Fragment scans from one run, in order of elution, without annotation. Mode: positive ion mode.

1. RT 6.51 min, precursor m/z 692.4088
133.0869: 100,
177.1114: 78,
166.0908: 62,
102.0677: 51,
124.0806: 48,
144.0745: 46,
233.0707: 40,
188.1031: 35,
221.1351: 34,
602.0359: 28,
110.0712: 26,
232.1263: 26,
540.0001: 26,
243.1350: 23,
110.0987: 22,
190.1189: 22,
622.0220: 20,
265.1526: 20,
210.1137: 20,
231.0920: 19,
375.2010: 19,
683.3582: 18,
507.2853: 17,
563.4037: 17,
223.1591: 17,
149.0788: 17,
153.1255: 17,
379.2557: 16

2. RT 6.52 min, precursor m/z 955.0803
718.8954: 100,
129.1030: 86,
120.0810: 53,
718.3999: 44,
719.4111: 37,
110.0704: 33,
287.1732: 30,
923.4879: 30,
868.9742: 29,
260.1394: 29,
612.3362: 29,
696.3836: 29,
244.0904: 28,
155.1176: 26,
136.0738: 26,
209.0909: 26,
344.1561: 26,
869.0143: 25,
186.1238: 25,
374.1696: 24,
217.1324: 24,
288.1395: 23,
227.0647: 23,
159.0917: 22,
475.2427: 22,
201.1176: 22,
868.9959: 22,
689.9149: 21

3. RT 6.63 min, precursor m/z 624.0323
622.0292: 100,
540.0042: 14,
477.9883: 5,
558.0149: 4,
475.9918: 3,
393.9701: 3,
624.0322: 3,
455.9864: 3,
415.9731: 2,
331.9524: 2,
541.0088: 2

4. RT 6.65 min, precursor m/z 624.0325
622.0287: 100,
540.0056: 13,
477.9891: 5,
558.0145: 4,
475.9897: 3,
393.9689: 3,
455.9859: 3,
413.9766: 3,
624.0309: 3,
541.0096: 2

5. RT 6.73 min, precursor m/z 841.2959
129.1021: 100,
120.0812: 73,
718.3991: 63,
718.8962: 40,
186.1236: 36,
110.0715: 34,
719.3999: 33,
719.9086: 29,
283.1396: 27,
187.1086: 27,
611.8494: 24,
146.0934: 23,
330.1712: 23,
260.1372: 23,
221.1284: 23,
301.1188: 22,
227.0688: 21,
219.1014: 21,
288.1372: 20,
502.2648: 20,
612.3478: 19,
181.0596: 18,
187.1462: 18,
710.3912: 18,
201.1418: 18,
249.1199: 18,
545.3072: 18,
561.8352: 18

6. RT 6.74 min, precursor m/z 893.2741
129.1012: 100,
718.3994: 69,
120.0793: 59,
235.1096: 53,
718.9142: 45,
136.0758: 42,
186.0921: 35,
689.8945: 33,
143.1202: 32,
226.1224: 30,
101.0692: 29,
185.1636: 28,
460.2060: 26,
869.4915: 26,
612.3623: 26,
719.3920: 25,
774.9197: 25,
283.1340: 25,
880.4800: 23,
301.1116: 23,
129.0670: 23,
574.3782: 23,
344.1642: 23,
688.3454: 23,
319.1776: 22,
155.0882: 22,
183.1142: 22,
415.2812: 22

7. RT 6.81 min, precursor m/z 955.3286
129.1024: 100,
237.1271: 52,
718.4011: 50,
611.8479: 42,
788.3740: 35,
185.1665: 34,
718.9091: 33,
869.4951: 33,
147.0886: 32,
376.1698: 32,
120.0805: 31,
454.2484: 31,
602.3657: 30,
765.9200: 30,
300.1413: 29,
227.0688: 29,
231.0961: 29,
213.1551: 29,
868.9906: 29,
186.1246: 28,
214.1312: 27,
443.1601: 27,
721.3298: 27,
169.0989: 27,
187.1412: 27,
779.3736: 27,
159.0900: 26,
183.1478: 26

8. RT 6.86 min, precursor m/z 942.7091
120.0806: 100,
129.1017: 98,
823.5067: 64,
215.1345: 57,
242.1484: 46,
259.1035: 46,
235.0877: 42,
832.4706: 38,
187.0719: 37,
476.2648: 35,
840.3937: 35,
630.4200: 35,
773.4580: 34,
197.1301: 34,
211.1421: 33,
716.4343: 32,
159.0949: 32,
199.1085: 32,
659.9100: 31,
186.1257: 31,
730.4131: 31,
772.9821: 31,
243.1413: 30,
716.9544: 30,
517.2419: 30,
889.5388: 30,
102.0568: 29,
824.0194: 29

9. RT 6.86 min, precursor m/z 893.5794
129.1030: 100,
120.0808: 81,
718.4009: 81,
718.9011: 58,
240.1353: 44,
216.0978: 36,
357.1560: 33,
185.1647: 33,
719.3911: 31,
213.0847: 30,
143.1134: 30,
110.0717: 29,
187.0688: 27,
186.0896: 27,
310.1439: 27,
582.7748: 27,
226.1215: 27,
136.0775: 26,
751.8958: 26,
500.2661: 26,
496.1557: 25,
561.8318: 25,
749.3578: 25,
186.1230: 25,
311.2115: 25,
823.3889: 25,
104.0532: 24,
215.1381: 24

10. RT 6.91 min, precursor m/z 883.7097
120.0811: 100,
129.1019: 65,
716.4517: 47,
824.0131: 42,
102.0568: 38,
259.1055: 35,
716.9370: 35,
201.1212: 32,
110.0720: 31,
773.4756: 30,
187.1400: 27,
773.0039: 26,
840.3867: 26,
249.1233: 24,
215.1401: 24,
172.0715: 23,
243.1289: 23,
772.9668: 22,
355.1250: 22,
531.2379: 22,
216.0991: 21,
231.1120: 20,
386.2329: 20,
121.0839: 20,
228.1327: 20,
330.1673: 20,
233.0596: 20,
417.2029: 20

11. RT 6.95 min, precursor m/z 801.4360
129.1040: 100,
120.0808: 56,
136.0763: 43,
215.1423: 30,
229.1118: 27,
665.3848: 25,
110.0725: 24,
187.1484: 23,
576.3309: 23,
718.3866: 23,
284.1605: 23,
201.1024: 22,
187.0481: 22,
159.0904: 21,
244.1245: 21,
758.3162: 20,
214.1542: 20,
322.1842: 19,
173.0967: 19,
217.0797: 19,
450.1856: 19,
785.4360: 19,
290.1251: 18,
710.3619: 18,
185.1623: 17,
213.0787: 17,
157.0923: 17,
690.3747: 17

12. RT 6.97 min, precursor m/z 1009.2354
120.0816: 100,
129.1019: 70,
242.1487: 52,
824.0122: 48,
216.0961: 43,
277.1135: 42,
716.4388: 41,
889.0219: 35,
823.4999: 34,
941.0475: 34,
229.1164: 31,
716.9478: 31,
736.7742: 29,
840.3874: 29,
259.1040: 28,
121.0828: 26,
698.7333: 26,
197.1253: 25,
373.1599: 25,
549.2848: 25,
201.1220: 25,
243.1405: 25,
400.1933: 25,
173.1247: 24,
257.1597: 24,
478.2470: 24,
398.2028: 24,
227.0972: 23

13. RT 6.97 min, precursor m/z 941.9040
120.0819: 100,
129.1011: 59,
824.0073: 48,
716.4483: 45,
823.5067: 40,
259.1064: 32,
216.0970: 29,
469.2271: 28,
173.1285: 27,
277.1147: 27,
824.5035: 26,
890.0319: 26,
242.1512: 25,
104.0556: 24,
136.0768: 24,
200.1366: 24,
187.0683: 23,
526.2441: 23,
281.1161: 22,
630.9191: 22,
176.1078: 22,
889.0393: 22,
316.1044: 22,
364.1473: 21,
889.5341: 21,
270.1117: 21,
187.1422: 21,
198.0896: 20

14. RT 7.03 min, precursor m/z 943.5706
120.0807: 100,
129.1018: 63,
773.4861: 43,
824.0032: 42,
823.5038: 39,
277.1185: 38,
716.4410: 35,
356.1371: 34,
364.1483: 32,
216.0967: 32,
716.9412: 32,
215.1374: 31,
187.0716: 30,
186.1233: 30,
342.1813: 28,
227.0992: 28,
173.1284: 27,
233.0600: 26,
201.1269: 25,
940.0475: 25,
183.1433: 24,
202.1218: 24,
564.2739: 24,
790.3161: 24,
259.1056: 23,
316.1170: 23,
820.4766: 23,
474.1906: 22

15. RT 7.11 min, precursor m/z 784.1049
129.1040: 100,
216.0957: 73,
716.4431: 70,
120.0810: 59,
630.4120: 49,
573.8815: 47,
469.2346: 46,
660.3903: 45,
187.1431: 42,
234.1204: 39,
130.1069: 39,
259.1022: 39,
215.1387: 38,
326.1628: 36,
203.1008: 36,
328.1305: 36,
391.1580: 34,
574.8650: 34,
102.0562: 34,
477.9598: 34,
356.1458: 33,
181.0637: 32,
687.9348: 31,
101.0772: 30,
243.1225: 30,
242.1491: 30,
312.1563: 30,
515.2798: 30

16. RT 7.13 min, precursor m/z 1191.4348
244.0921: 100,
357.1350: 81,
357.1724: 61,
120.0802: 59,
229.0811: 56,
231.1002: 43,
442.2328: 38,
246.1096: 37,
581.2381: 34,
470.2175: 32,
249.1232: 32,
375.1307: 32,
233.0919: 31,
358.1504: 29,
114.0536: 27,
227.0999: 26,
129.1014: 26,
136.0764: 26,
173.0605: 26,
406.1648: 26,
322.1363: 25,
159.0743: 23,
216.0990: 23,
407.1516: 23,
458.1793: 23,
489.2011: 22,
400.1935: 22,
191.0979: 21

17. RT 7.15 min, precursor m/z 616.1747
616.1746: 100,
557.1613: 45,
558.1635: 18,
614.1763: 9,
559.1658: 5,
498.1461: 4,
555.1693: 3,
556.1716: 2,
543.1400: 2,
499.1496: 1,
560.1768: 1,
133.0823: 1

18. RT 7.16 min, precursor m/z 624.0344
622.0287: 100,
540.0044: 11,
477.9863: 5,
558.0153: 4,
393.9691: 3,
455.9854: 3,
475.9912: 3,
624.0329: 3,
331.9549: 2,
413.9750: 2

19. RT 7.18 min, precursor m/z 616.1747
616.1742: 100,
557.1619: 47,
558.1652: 15,
614.1801: 8,
498.1447: 6,
559.1643: 4,
555.1703: 4,
499.1547: 2,
543.1473: 2,
556.1654: 1

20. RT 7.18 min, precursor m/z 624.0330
622.0284: 100,
540.0062: 13,
558.0149: 6,
477.9867: 5,
393.9697: 3,
455.9857: 3,
475.9927: 3,
624.0348: 3,
415.9709: 2,
413.9761: 2

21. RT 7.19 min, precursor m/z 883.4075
120.0805: 100,
716.4405: 57,
823.5021: 54,
129.1034: 50,
216.0957: 42,
215.1394: 38,
716.9424: 37,
136.0762: 36,
187.1439: 34,
157.0988: 34,
259.1026: 34,
173.1260: 33,
249.1237: 33,
317.1388: 32,
356.1394: 29,
227.1033: 29,
102.0598: 27,
199.1097: 27,
110.0741: 27,
420.9405: 26,
273.1589: 25,
773.4783: 24,
199.0686: 24,
699.4130: 24,
443.2114: 23,
213.0863: 23,
806.4590: 23,
240.1369: 23

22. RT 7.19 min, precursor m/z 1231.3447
615.1655: 100,
616.1711: 87,
1231.3435: 54,
571.1768: 26,
322.1439: 19,
613.1714: 19,
614.1801: 18,
204.0807: 15,
425.2183: 14,
138.0581: 14,
272.1676: 14,
1143.5459: 13,
215.1355: 12,
498.1568: 11,
244.0979: 11,
509.9255: 11,
280.1344: 11,
796.0574: 11,
736.3959: 11,
556.1459: 10,
437.6856: 10,
284.1291: 10,
650.3010: 10,
1170.3510: 10,
159.1206: 10,
1163.2849: 9,
683.4891: 9,
276.1581: 9

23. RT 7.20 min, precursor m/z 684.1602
622.0273: 100,
656.1651: 57,
522.1269: 34,
657.1631: 25,
521.1379: 23,
638.1688: 21,
120.0814: 18,
612.1827: 17,
594.1613: 17,
115.0778: 15,
640.1702: 14,
148.0580: 13,
593.1534: 13,
595.1713: 13,
639.1614: 12,
637.1676: 12,
295.9916: 11,
359.2488: 11,
207.0068: 11,
470.2807: 11,
273.3442: 11,
283.1671: 11,
203.1451: 11,
266.1209: 11,
596.1730: 11,
221.1213: 10,
241.1248: 10,
567.6014: 10

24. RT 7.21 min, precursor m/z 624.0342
622.0288: 100,
540.0054: 15,
477.9886: 5,
558.0171: 4,
475.9909: 4,
393.9688: 4,
455.9877: 3,
624.0336: 3,
331.9520: 3,
415.9707: 3,
413.9766: 2

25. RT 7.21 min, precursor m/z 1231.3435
615.1652: 100,
616.1761: 49,
1231.3589: 31,
571.1670: 30,
617.1707: 28,
247.1167: 15,
1214.3629: 15,
259.0905: 14,
129.0994: 14,
136.0738: 14,
614.1912: 14,
186.0861: 14,
960.6251: 13,
572.1836: 12,
543.1598: 12,
1084.2921: 12,
614.1580: 12,
143.1163: 11,
532.8274: 10,
618.1917: 10,
789.4119: 10,
340.2099: 10,
174.0930: 10,
1109.5896: 9,
366.1546: 9,
506.3098: 9,
441.1700: 9,
767.9756: 9

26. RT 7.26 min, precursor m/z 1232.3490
615.1622: 100,
616.1690: 67,
1232.3568: 33,
572.1967: 29,
571.1874: 27,
598.1592: 23,
257.1113: 23,
1230.3171: 20,
129.1017: 20,
589.3171: 19,
597.1602: 19,
1226.5500: 19,
807.4195: 18,
695.4034: 18,
513.3016: 17,
703.3560: 17,
1034.7959: 17,
539.8375: 17,
737.3251: 17,
949.0021: 17,
439.2066: 16,
817.1851: 16,
967.9854: 16,
143.1188: 16,
476.2728: 16,
187.0726: 16,
274.0916: 15,
288.1250: 15

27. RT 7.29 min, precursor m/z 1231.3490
615.1625: 100,
616.1716: 58,
204.0819: 28,
597.1508: 27,
520.1830: 24,
614.1594: 23,
1231.3552: 23,
617.1895: 22,
773.8997: 22,
1229.3873: 22,
277.1183: 22,
382.1644: 21,
263.0998: 21,
483.2303: 20,
1189.9296: 20,
1228.0292: 19,
569.1734: 19,
573.1803: 19,
929.4916: 19,
1063.5566: 19,
1211.9994: 19,
111.0761: 18,
1102.1646: 18,
600.8039: 18,
881.5260: 18,
1079.2067: 18,
244.1275: 18,
613.6378: 17

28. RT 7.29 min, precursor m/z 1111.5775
357.1380: 100,
244.0926: 84,
246.1086: 74,
120.0805: 70,
133.0619: 61,
375.1394: 55,
215.1052: 54,
249.1232: 52,
129.1024: 51,
470.2207: 51,
229.0796: 48,
226.0809: 46,
136.0766: 41,
358.1469: 41,
173.0822: 39,
328.1558: 38,
186.0902: 38,
229.1222: 38,
572.2723: 37,
227.0606: 35,
195.1137: 33,
114.0524: 32,
228.1339: 31,
173.0652: 30,
201.1232: 30,
199.1062: 30,
181.0649: 30,
340.1454: 30

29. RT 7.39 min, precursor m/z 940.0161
120.0801: 100,
129.1035: 74,
187.0696: 66,
216.0949: 57,
356.1429: 56,
242.1473: 46,
824.0120: 43,
716.9478: 42,
716.4373: 39,
259.1049: 39,
136.0747: 39,
477.2375: 37,
156.0786: 34,
215.1387: 34,
157.0975: 34,
840.3868: 31,
185.0878: 31,
889.0278: 31,
233.1243: 31,
630.4280: 30,
362.0979: 29,
761.4106: 29,
234.1228: 29,
169.0949: 28,
391.1576: 28,
201.1262: 27,
286.1405: 26,
243.1389: 26

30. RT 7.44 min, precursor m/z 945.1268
120.0807: 100,
129.1014: 72,
823.4934: 37,
861.4580: 34,
890.0329: 33,
173.1291: 33,
215.1384: 33,
630.4130: 32,
227.1019: 32,
286.1357: 31,
716.9451: 31,
200.1380: 30,
216.0975: 29,
110.0717: 29,
317.1407: 28,
356.1868: 28,
299.1285: 27,
136.0756: 27,
383.1472: 27,
231.1109: 27,
240.1346: 26,
483.3176: 26,
216.1401: 26,
317.1719: 25,
258.1334: 25,
675.3450: 25,
186.0806: 24,
470.2225: 24

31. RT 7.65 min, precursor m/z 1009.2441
120.0804: 100,
477.2414: 62,
129.1036: 62,
187.1418: 52,
716.9476: 46,
216.0987: 45,
823.5056: 45,
317.1475: 40,
717.4449: 35,
273.1599: 35,
716.4433: 33,
242.1517: 32,
996.5519: 31,
259.1057: 31,
287.0950: 31,
713.8303: 29,
159.0869: 28,
233.0967: 28,
824.0097: 27,
585.3292: 27,
970.4973: 27,
258.1350: 26,
825.0140: 26,
997.0865: 26,
414.2555: 25,
356.1657: 25,
840.3887: 25,
890.0054: 25

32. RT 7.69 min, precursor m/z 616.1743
616.1725: 100,
557.1588: 50,
558.1634: 13,
498.1544: 12,
555.1648: 11,
614.1772: 9,
559.1701: 8,
288.8928: 6,
499.1582: 5,
540.0128: 5,
571.6206: 5,
240.1372: 5,
303.0008: 5,
120.0874: 5,
543.1439: 5,
473.9657: 5,
484.8989: 5,
514.4483: 5,
391.1929: 5,
275.9568: 5,
357.9002: 5,
544.1595: 4,
556.1747: 4,
569.2962: 4,
144.0728: 4,
303.1325: 4,
560.5500: 4,
98.9626: 4

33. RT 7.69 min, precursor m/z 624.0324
622.0294: 100,
540.0063: 13,
477.9880: 7,
558.0163: 4,
393.9700: 3,
475.9939: 3,
624.0316: 3,
455.9851: 3,
331.9537: 2,
415.9727: 2,
541.0095: 2

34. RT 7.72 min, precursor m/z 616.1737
616.1745: 100,
557.1625: 67,
558.1624: 34,
498.1376: 19,
188.0967: 14,
133.0869: 10,
614.1808: 9,
556.1951: 9,
559.1943: 8,
201.1150: 7,
155.0054: 7,
284.9687: 7,
181.0812: 7,
465.9623: 7,
556.7209: 6,
553.9678: 6,
428.9161: 6,
158.0931: 6,
177.1128: 6,
146.0924: 6,
349.2373: 6,
244.1165: 6,
397.2008: 6,
398.7829: 6,
590.2747: 6,
592.0022: 5,
382.2462: 5,
482.2684: 5

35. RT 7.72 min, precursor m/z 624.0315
622.0282: 100,
540.0051: 15,
558.0169: 5,
477.9881: 5,
393.9711: 4,
475.9918: 3,
624.0298: 3,
455.9836: 3,
415.9710: 2,
413.9751: 2,
331.9532: 2,
541.0060: 2

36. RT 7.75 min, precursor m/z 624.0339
622.0284: 100,
540.0042: 15,
477.9884: 5,
558.0132: 4,
475.9919: 4,
393.9690: 3,
413.9770: 3,
455.9855: 3,
624.0312: 3,
541.0078: 2,
331.9519: 2

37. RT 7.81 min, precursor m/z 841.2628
129.1027: 100,
120.0805: 60,
718.3970: 53,
110.0701: 44,
199.1094: 40,
216.0971: 39,
243.1443: 35,
201.1236: 35,
186.1202: 32,
136.0742: 31,
451.2621: 30,
288.1302: 29,
183.1557: 28,
213.0895: 28,
395.2314: 28,
237.1301: 28,
654.3511: 28,
713.2457: 27,
157.1309: 27,
579.3006: 27,
293.0888: 27,
645.3732: 27,
420.7522: 26,
467.2405: 26,
397.2189: 26,
457.2739: 26,
185.1638: 24,
546.2520: 24

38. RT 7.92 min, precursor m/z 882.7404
120.0816: 100,
129.1013: 69,
716.4427: 49,
187.0703: 40,
823.5015: 38,
385.1441: 37,
216.0976: 36,
356.1382: 35,
110.0719: 33,
840.3905: 33,
258.1428: 31,
198.0850: 30,
243.1354: 29,
824.0168: 29,
168.1134: 28,
344.0919: 27,
658.3013: 26,
299.1672: 26,
199.1053: 26,
273.1078: 25,
213.0886: 25,
412.2148: 25,
510.7669: 25,
719.3789: 25,
772.9966: 25,
183.1142: 24,
609.3341: 24,
370.2028: 24

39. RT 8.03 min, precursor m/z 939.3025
129.1019: 100,
120.0823: 94,
716.4415: 67,
216.0970: 66,
317.1496: 59,
824.5009: 44,
259.1045: 41,
346.1404: 38,
841.3862: 37,
698.7320: 37,
687.2786: 35,
173.1275: 35,
228.1323: 35,
169.1294: 34,
772.9837: 34,
716.9421: 34,
832.4861: 34,
469.2302: 31,
331.1784: 31,
824.0169: 31,
582.2950: 30,
642.3583: 30,
359.1833: 29,
274.1546: 29,
773.9957: 29,
914.4814: 29,
242.0872: 28,
520.2242: 28

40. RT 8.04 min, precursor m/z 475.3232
475.3196: 100,
266.9335: 12,
299.8909: 12,
207.0386: 12,
235.9826: 12,
339.2161: 12,
244.9412: 12,
323.9780: 12,
231.9977: 11,
192.9017: 11,
414.1375: 11,
240.8408: 10,
383.9060: 10,
309.8918: 10,
391.2991: 10,
417.2416: 10,
163.9748: 10,
228.9552: 10,
285.1501: 10,
224.0432: 9,
284.9855: 9,
319.1898: 9,
454.0367: 9,
388.4148: 9,
255.1432: 9,
277.0919: 9,
345.8534: 9,
379.8299: 9

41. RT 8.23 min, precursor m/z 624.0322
622.0289: 100,
540.0055: 14,
477.9875: 6,
558.0153: 5,
393.9680: 3,
475.9930: 3,
624.0323: 3,
455.9878: 3,
541.0081: 2,
415.9716: 2

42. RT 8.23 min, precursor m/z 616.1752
616.1757: 100,
557.1623: 48,
558.1722: 24,
614.1927: 19,
558.0153: 16,
338.2820: 13,
549.3029: 13,
453.3626: 13,
440.0584: 13,
230.9469: 12,
614.1436: 12,
124.0840: 12,
320.8904: 12,
538.6919: 11,
283.0211: 11,
462.2537: 11,
353.2538: 11,
593.8825: 11,
126.0917: 11,
462.3953: 11,
497.3225: 11,
568.5744: 11,
590.1635: 11,
174.0722: 10,
395.0954: 10,
452.8796: 10,
139.0295: 10,
433.2133: 10

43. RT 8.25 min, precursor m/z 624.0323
622.0284: 100,
540.0048: 15,
477.9877: 5,
558.0163: 5,
393.9707: 5,
475.9936: 4,
455.9865: 3,
415.9702: 3,
413.9759: 3,
331.9527: 3,
624.0305: 2,
541.0085: 2

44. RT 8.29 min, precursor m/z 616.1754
616.1721: 100,
557.1611: 43,
555.1830: 14,
558.1578: 14,
206.7723: 13,
539.9855: 12,
614.1825: 11,
146.0959: 11,
299.1366: 11,
584.6743: 11,
331.9066: 10,
506.5296: 10,
386.4209: 10,
306.1442: 10,
168.1032: 10,
429.2129: 10,
492.4392: 10,
500.1581: 10,
602.0241: 10,
177.1128: 9,
144.0751: 9,
416.0634: 9,
417.1358: 9,
552.2547: 9,
163.1006: 9,
194.9359: 9,
210.1197: 9,
304.1380: 9

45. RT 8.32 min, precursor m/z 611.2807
311.1369: 100,
611.2810: 45,
312.1405: 19,
437.2030: 17,
583.3007: 17,
240.2573: 15,
289.7253: 15,
326.8967: 15,
102.0675: 14,
313.2993: 14,
451.7240: 14,
498.2770: 14,
343.4185: 14,
328.9076: 13,
415.1099: 13,
536.0435: 13,
375.8220: 13,
117.0417: 13,
205.0673: 13,
451.9566: 12,
604.3114: 12,
347.4094: 12,
400.9158: 12,
468.2659: 12,
521.6456: 12,
252.1162: 12,
432.8363: 12,
209.1111: 12

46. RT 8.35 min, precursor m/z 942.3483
129.1020: 100,
120.0807: 75,
716.4327: 50,
824.0180: 45,
364.1430: 40,
716.9474: 37,
239.1461: 37,
286.1353: 35,
736.4149: 35,
187.1415: 34,
823.4949: 33,
827.4260: 29,
889.5143: 29,
890.0428: 29,
614.3579: 28,
717.4478: 28,
216.0937: 28,
231.0962: 27,
344.1688: 26,
102.0570: 26,
242.1481: 26,
664.7178: 26,
188.1028: 25,
889.0300: 25,
526.3061: 25,
215.1403: 24,
812.4650: 24,
215.0487: 24

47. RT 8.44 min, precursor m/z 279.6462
184.0730: 100,
162.9456: 59,
136.9313: 55,
112.9907: 36,
104.1077: 30,
118.9217: 29,
154.9383: 26,
210.9684: 25,
192.9582: 24,
166.0645: 23,
240.0990: 21,
125.0009: 20,
196.9520: 15,
135.9244: 15,
180.9558: 15,
208.0100: 14,
130.0257: 12,
131.0020: 12,
198.9663: 11,
236.9813: 11,
156.8952: 10,
240.0260: 10,
98.9861: 10,
149.0026: 10,
158.0331: 10,
222.9910: 10,
222.0217: 9,
228.9740: 9

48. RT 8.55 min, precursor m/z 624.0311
622.0284: 100,
540.0045: 14,
477.9892: 6,
558.0165: 5,
475.9928: 4,
393.9693: 3,
455.9842: 3,
541.0082: 3,
413.9760: 2,
351.9586: 2,
624.0363: 2,
415.9702: 2

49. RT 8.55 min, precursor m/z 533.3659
533.3637: 100,
193.9894: 9,
390.3743: 7,
470.9977: 7,
95.0852: 7,
124.0773: 7,
252.9448: 7,
486.8199: 7,
350.8827: 7,
439.7076: 7,
444.0500: 7,
174.0695: 7,
266.0821: 7,
139.9861: 7,
96.0872: 7,
111.0908: 7,
206.0003: 7,
259.0970: 7,
151.0051: 6,
221.0297: 6,
273.0122: 6,
475.8736: 6,
262.9780: 6,
404.2181: 6,
405.3352: 6,
432.9688: 6,
179.0409: 6,
193.0205: 6

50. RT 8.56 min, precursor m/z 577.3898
577.3876: 100,
104.1059: 18,
262.9489: 13,
411.8441: 12,
491.2235: 12,
323.8381: 12,
447.0200: 12,
166.0916: 11,
358.4347: 11,
351.0244: 11,
469.8323: 11,
278.9600: 10,
533.4755: 10,
419.1746: 10,
503.8679: 10,
156.9989: 10,
240.1003: 10,
123.1193: 10,
416.3069: 10,
422.8089: 10,
119.0853: 10,
290.8884: 10,
331.2470: 10,
216.1044: 9,
318.1261: 9,
333.2131: 9,
569.3005: 9,
478.2753: 9

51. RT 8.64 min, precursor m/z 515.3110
459.2470: 100,
104.1079: 47,
313.2717: 25,
478.3283: 16,
146.9820: 16,
460.2496: 11,
162.9472: 8,
184.0731: 7,
485.7762: 6,
478.2565: 5,
415.2145: 5,
180.9563: 4,
515.3081: 4,
240.0995: 4,
449.1986: 4,
479.3282: 4,
419.2485: 3,
212.0507: 3,
475.2097: 3,
176.9923: 3,
486.2761: 3,
105.1107: 3,
314.2758: 3,
236.9799: 2,
350.1707: 2,
431.1863: 2,
334.9600: 2,
203.0430: 2

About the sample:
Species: Homo sapiens
Acquired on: maXis
This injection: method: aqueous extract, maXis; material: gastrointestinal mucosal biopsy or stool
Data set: Human dataset
